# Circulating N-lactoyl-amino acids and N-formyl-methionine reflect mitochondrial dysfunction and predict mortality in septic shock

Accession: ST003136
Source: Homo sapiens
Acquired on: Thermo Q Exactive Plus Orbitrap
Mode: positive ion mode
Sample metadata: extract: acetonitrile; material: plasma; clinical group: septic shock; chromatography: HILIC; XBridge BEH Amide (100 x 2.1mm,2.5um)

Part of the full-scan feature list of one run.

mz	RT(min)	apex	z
391.123	5.18	5.1e5	-
317.056	5.18	4.8e5	-
372.115	5.18	4.6e5	-
158.045	5.18	4.1e5	-
141.055	5.18	3.8e5	-
188.176	5.18	3.7e5	-
203.063	5.18	3.7e5	-
429.173	5.18	3.3e5	-
371.126	5.18	3.2e5	-
102.045	5.18	3.2e5	-
168.096	5.18	3.1e5	-
143.082	5.20	2.3e6	-
248.090	5.20	2.0e6	-
326.087	5.20	1.8e6	-
436.036	5.20	1.7e6	-
250.099	5.20	1.5e6	-
472.218	5.20	1.1e6	-
479.131	5.20	7.5e5	-
173.056	5.20	6.5e5	-
494.187	5.20	6.4e5	-
259.093	5.20	6.2e5	-
214.119	5.20	6.2e5	-
483.147	5.20	6.0e5	-
145.061	5.20	5.4e5	-
311.038	5.20	4.9e5	-
286.074	5.20	4.7e5	-
297.156	5.20	4.1e5	-
255.108	5.20	4.1e5	-
224.059	5.20	4.1e5	-
294.101	5.20	4.1e5	-
180.052	5.20	3.1e5	-
239.106	5.20	2.4e5	-
217.082	5.22	1.3e6	-
477.173	5.22	1.2e6	-
175.108	5.22	1.1e6	-
232.118	5.22	1.0e6	-
257.075	5.22	1.0e6	-
195.038	5.22	9.9e5	-
132.066	5.22	9.2e5	-
272.134	5.22	8.8e5	-
477.100	5.22	7.7e5	-
145.097	5.22	7.5e5	-
316.103	5.22	6.7e5	-
218.139	5.22	5.6e5	-
302.087	5.22	5.5e5	-
472.145	5.22	4.5e5	-
227.128	5.22	4.4e5	-
390.137	5.22	3.8e5	-
245.083	5.22	3.3e5	-
211.077	5.22	3.1e5	-
180.069	5.22	2.7e5	-
106.050	5.22	2.6e5	-
227.085	5.22	2.6e5	-
246.170	5.22	2.5e5	-
230.102	5.22	2.2e5	-
153.055	5.22	2.2e5	-
245.139	5.22	2.0e5	-
187.108	5.22	1.9e5	-
214.107	5.22	1.8e5	-
254.100	5.24	2.1e6	-
197.053	5.24	1.6e6	-
286.120	5.24	1.4e6	-
228.084	5.24	1.4e6	-
269.074	5.24	1.4e6	-
289.089	5.24	1.1e6	-
188.092	5.24	1.1e6	-
280.085	5.24	1.0e6	-
107.090	5.24	9.6e5	-
191.103	5.24	8.5e5	-
230.096	5.24	8.4e5	-
291.119	5.24	8.3e5	-
276.070	5.24	8.2e5	-
249.085	5.24	7.1e5	-
316.083	5.24	6.4e5	-
324.069	5.24	5.9e5	-
206.102	5.24	5.0e5	-
574.084	5.24	4.5e5	-
397.111	5.24	4.1e5	-
391.102	5.24	4.1e5	-
299.135	5.24	4.0e5	-
401.142	5.24	3.9e5	-
235.058	5.24	3.8e5	-
397.122	5.24	3.4e5	-
311.085	5.24	3.2e5	-
221.063	5.24	2.9e5	-
399.126	5.24	2.4e5	-
311.121	5.24	2.3e5	-
229.082	5.24	2.1e5	-
359.124	5.24	2.0e5	-
101.071	5.24	1.6e5	-
396.187	5.24	1.5e5	-
215.139	5.26	2.2e6	1
636.344	5.26	2.0e6	1
280.091	5.26	1.8e6	-
350.154	5.26	1.6e6	-
190.107	5.26	1.4e6	-
281.100	5.26	1.3e6	-
189.123	5.26	1.3e6	-
127.050	5.26	1.3e6	-
366.116	5.26	1.1e6	-
